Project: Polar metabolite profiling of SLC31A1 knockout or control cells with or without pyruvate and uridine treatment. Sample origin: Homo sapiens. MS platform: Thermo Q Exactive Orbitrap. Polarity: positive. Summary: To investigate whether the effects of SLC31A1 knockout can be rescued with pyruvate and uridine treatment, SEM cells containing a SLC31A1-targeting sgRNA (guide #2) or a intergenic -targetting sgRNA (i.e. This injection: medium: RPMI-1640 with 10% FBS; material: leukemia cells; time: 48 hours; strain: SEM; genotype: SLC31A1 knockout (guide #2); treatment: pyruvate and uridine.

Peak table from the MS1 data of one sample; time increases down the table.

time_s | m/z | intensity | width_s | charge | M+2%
562 | 237.108 | 6.3e4 | 9 | - | -
564 | 172.060 | 2.7e5 | 24 | - | -
564 | 475.047 | 2.2e5 | 7 | - | -
564 | 295.112 | 2.2e5 | 44 | - | -
564 | 153.071 | 2.0e5 | 7 | - | -
564 | 317.082 | 1.9e5 | 9 | - | -
564 | 390.102 | 1.1e5 | 31 | - | -
564 | 327.007 | 8.1e4 | 24 | - | -
564 | 140.126 | 7.7e4 | 22 | - | -
564 | 530.172 | 7.6e4 | 12 | - | -
564 | 213.160 | 6.8e4 | 27 | - | -
564 | 272.171 | 5.9e4 | 7 | - | -
565 | 148.108 | 3.5e5 | 9 | - | -
565 | 238.045 | 1.7e5 | 7 | - | -
565 | 148.050 | 1.6e5 | 12 | - | -
565 | 436.107 | 1.3e5 | 16 | - | -
565 | 227.102 | 1.2e5 | 27 | - | -
565 | 159.186 | 9.6e4 | 22 | - | -
565 | 556.148 | 9.6e4 | 16 | - | -
565 | 602.155 | 8.7e4 | 15 | - | -
565 | 172.133 | 8.4e4 | 33 | - | -
565 | 244.165 | 8.3e4 | 28 | - | -
565 | 245.113 | 8.3e4 | 10 | - | -
565 | 538.045 | 8.0e4 | 15 | - | -
565 | 75.031 | 6.0e4 | 10 | - | -
567 | 130.090 | 2.3e5 | 10 | - | -
567 | 150.076 | 1.4e5 | 13 | - | -
567 | 107.065 | 1.1e5 | 13 | - | -
567 | 165.113 | 8.3e4 | 24 | - | -
568 | 198.053 | 1.3e5 | 10 | - | -
568 | 130.011 | 1.3e5 | 10 | - | -
568 | 421.334 | 9.8e4 | 36 | - | -
570 | 516.152 | 3.5e5 | 10 | - | -
570 | 265.111 | 2.5e5 | 42 | - | -
570 | 399.128 | 2.4e5 | 10 | - | -
570 | 389.120 | 1.6e5 | 10 | - | -
570 | 96.044 | 1.2e5 | 73 | - | -
570 | 217.066 | 1.1e5 | 9 | - | -
571 | 71.073 | 3.0e5 | 9 | - | -
571 | 222.029 | 2.9e5 | 18 | - | -
571 | 395.159 | 1.6e5 | 10 | - | -
571 | 141.139 | 1.3e5 | 510 | - | -
571 | 71.072 | 1.1e5 | 18 | - | -
571 | 116.034 | 8.5e4 | 13 | - | -
571 | 420.056 | 8.2e4 | 6 | - | -
571 | 122.071 | 5.9e4 | 19 | - | -
573 | 427.104 | 3.4e5 | 10 | - | -
573 | 80.973 | 2.6e5 | 12 | - | -
573 | 263.054 | 2.4e5 | 16 | - | -
573 | 166.062 | 1.6e5 | 10 | - | -
573 | 711.113 | 1.3e5 | 10 | - | -
573 | 194.085 | 1.2e5 | 16 | - | -
574 | 116.071 | 3.8e5 | 7 | - | -
574 | 216.087 | 2.9e5 | 15 | - | -
574 | 180.066 | 2.1e5 | 19 | - | -
576 | 463.088 | 2.9e5 | 16 | - | -
576 | 264.047 | 2.5e5 | 15 | - | -
576 | 871.193 | 2.4e5 | 9 | - | -
576 | 263.049 | 2.2e5 | 15 | - | -
576 | 76.458 | 1.7e5 | 12 | - | -
576 | 321.044 | 1.7e5 | 15 | - | -
576 | 264.054 | 1.2e5 | 16 | - | -
576 | 132.121 | 1.1e5 | 48 | - | -
576 | 340.987 | 8.0e4 | 10 | - | -
576 | 369.118 | 8.0e4 | 12 | - | -
576 | 435.093 | 7.6e4 | 13 | - | -
577 | 173.201 | 2.3e5 | 523 | - | -
577 | 306.074 | 2.3e5 | 9 | - | -
577 | 186.052 | 1.9e5 | 16 | - | -
577 | 321.053 | 1.5e5 | 16 | - | -
577 | 368.117 | 1.5e5 | 54 | - | -
577 | 298.096 | 1.4e5 | 28 | - | -
577 | 178.122 | 1.3e5 | 28 | - | -
577 | 92.046 | 8.4e4 | 10 | - | -
579 | 376.025 | 1.7e5 | 12 | - | -
579 | 345.104 | 1.3e5 | 9 | - | -
579 | 340.027 | 1.3e5 | 31 | - | -
579 | 445.977 | 8.0e4 | 12 | - | -
580 | 710.112 | 3.7e5 | 18 | - | -
580 | 229.082 | 1.2e5 | 18 | - | -
580 | 95.060 | 9.1e4 | 19 | - | -
580 | 462.092 | 7.4e4 | 10 | - | -
582 | 162.055 | 2.4e5 | 30 | - | -
582 | 130.159 | 2.1e5 | 66 | - | -
582 | 184.096 | 2.0e5 | 12 | - | -
582 | 172.072 | 1.6e5 | 13 | - | -
582 | 144.138 | 1.1e5 | 483 | - | -
582 | 253.104 | 1.0e5 | 56 | - | -
582 | 259.092 | 7.6e4 | 16 | - | -
582 | 301.052 | 6.9e4 | 7 | - | -
583 | 336.139 | 2.1e5 | 10 | - | -
583 | 184.045 | 1.8e5 | 13 | - | -
583 | 140.011 | 1.2e5 | 18 | - | -
583 | 543.027 | 9.1e4 | 7 | - | -
583 | 374.106 | 6.9e4 | 39 | - | -
583 | 327.070 | 6.3e4 | 9 | - | -
586 | 292.113 | 3.4e5 | 34 | - | -
586 | 932.094 | 2.4e5 | 13 | - | -
586 | 429.058 | 1.4e5 | 16 | - | -
586 | 190.071 | 1.2e5 | 36 | - | -
586 | 156.029 | 1.2e5 | 22 | - | -
586 | 170.096 | 1.2e5 | 37 | - | -
586 | 238.092 | 1.2e5 | 24 | - | -
586 | 182.165 | 9.8e4 | 57 | - | -
586 | 311.108 | 9.0e4 | 24 | - | -
586 | 72.044 | 8.8e4 | 12 | - | -
588 | 114.091 | 3.5e5 | 66 | - | -
588 | 303.081 | 3.3e5 | 16 | - | -
588 | 128.143 | 1.4e5 | 165 | - | -
588 | 194.118 | 1.3e5 | 485 | - | -
588 | 597.999 | 1.1e5 | 21 | - | -
588 | 140.126 | 1.1e5 | 19 | - | -
588 | 425.128 | 9.5e4 | 16 | - | -
588 | 166.050 | 8.8e4 | 34 | - | -
588 | 250.988 | 8.7e4 | 50 | - | -
588 | 213.159 | 8.6e4 | 18 | - | -
588 | 200.056 | 8.4e4 | 33 | - | -
588 | 167.078 | 8.4e4 | 12 | - | -
588 | 253.067 | 6.7e4 | 13 | - | -
589 | 166.063 | 3.1e5 | 12 | - | -
589 | 357.080 | 1.3e5 | 74 | - | -
589 | 414.123 | 1.1e5 | 104 | - | -
589 | 245.076 | 9.9e4 | 39 | - | -
589 | 341.096 | 8.4e4 | 12 | - | -
589 | 97.027 | 8.4e4 | 22 | - | -
589 | 132.077 | 8.2e4 | 13 | - | -
589 | 101.060 | 8.1e4 | 21 | - | -
589 | 166.097 | 7.9e4 | 12 | - | -
589 | 633.079 | 7.7e4 | 16 | - | -
589 | 279.158 | 7.6e4 | 479 | - | -
589 | 330.064 | 6.1e4 | 21 | - | -
589 | 79.029 | 5.7e4 | 13 | - | -
589 | 160.133 | 5.3e4 | 13 | - | -
591 | 642.029 | 4.1e5 | 12 | 1 | 19
591 | 86.096 | 1.9e5 | 12 | - | -
591 | 877.036 | 1.9e5 | 12 | - | -
591 | 166.013 | 1.8e5 | 15 | - | -
591 | 205.082 | 1.5e5 | 16 | - | -
591 | 308.097 | 1.5e5 | 37 | - | -
591 | 506.013 | 1.4e5 | 28 | - | -
591 | 277.055 | 1.3e5 | 24 | - | -
591 | 331.065 | 1.3e5 | 18 | - | -
591 | 447.071 | 1.2e5 | 34 | - | -
591 | 182.045 | 1.1e5 | 10 | - | -
591 | 332.096 | 9.5e4 | 9 | - | -
591 | 202.071 | 9.3e4 | 45 | - | -
591 | 449.103 | 8.2e4 | 21 | - | -
591 | 88.112 | 8.0e4 | 103 | - | -
591 | 147.055 | 4.5e4 | 7 | - | -
592 | 212.055 | 3.0e5 | 16 | - | -
592 | 752.063 | 2.6e5 | 9 | - | -
592 | 489.114 | 2.5e5 | 13 | - | -
592 | 347.096 | 2.3e5 | 13 | - | -
592 | 167.068 | 2.2e5 | 15 | - | -
592 | 602.155 | 9.9e4 | 28 | - | -
592 | 465.991 | 9.1e4 | 24 | - | -
592 | 151.096 | 6.8e4 | 473 | - | -
592 | 165.114 | 6.5e4 | 192 | - | -
593 | 405.008 | 2.5e5 | 15 | - | -
593 | 509.042 | 2.0e5 | 12 | - | -
593 | 184.004 | 2.0e5 | 6 | - | -
593 | 97.028 | 1.8e5 | 15 | - | -
593 | 755.133 | 1.5e5 | 10 | - | -
593 | 105.110 | 1.4e5 | 13 | - | -
593 | 235.056 | 1.3e5 | 22 | - | -
593 | 262.091 | 1.2e5 | 16 | - | -
593 | 273.119 | 1.2e5 | 30 | - | -
593 | 574.159 | 1.1e5 | 13 | - | -
593 | 315.058 | 1.1e5 | 10 | - | -
593 | 428.082 | 1.1e5 | 13 | - | -
593 | 352.122 | 1.0e5 | 21 | - | -
593 | 124.039 | 9.8e4 | 36 | - | -
593 | 347.024 | 9.2e4 | 15 | - | -
593 | 327.007 | 8.9e4 | 43 | - | -
593 | 215.102 | 6.9e4 | 18 | - | -
593 | 234.097 | 5.4e4 | 6 | - | -
595 | 422.035 | 2.1e5 | 13 | - | -
595 | 773.144 | 2.1e5 | 12 | - | -
595 | 72.044 | 1.9e5 | 7 | - | -
595 | 450.004 | 1.8e5 | 16 | - | -
595 | 660.040 | 1.5e5 | 10 | - | -
595 | 593.098 | 1.2e5 | 9 | - | -
595 | 126.055 | 1.0e5 | 28 | - | -
595 | 234.108 | 9.6e4 | 22 | - | -
595 | 295.102 | 9.5e4 | 13 | - | -
595 | 212.043 | 9.3e4 | 12 | - | -
595 | 161.165 | 8.5e4 | 43 | - | -
595 | 192.087 | 5.5e4 | 15 | - | -
596 | 630.066 | 3.6e5 | 19 | 1 | -
596 | 472.128 | 3.0e5 | 120 | - | -
596 | 184.008 | 2.9e5 | 19 | - | -
596 | 215.055 | 2.5e5 | 16 | - | -
596 | 296.063 | 2.1e5 | 15 | - | -
596 | 276.118 | 1.6e5 | 19 | - | -
596 | 791.148 | 1.2e5 | 9 | - | -
596 | 194.045 | 7.8e4 | 22 | - | -
596 | 556.147 | 4.9e4 | 12 | - | -
598 | 129.018 | 2.3e5 | 27 | - | -
598 | 277.150 | 1.8e5 | 22 | - | -
598 | 155.045 | 1.2e5 | 132 | - | -
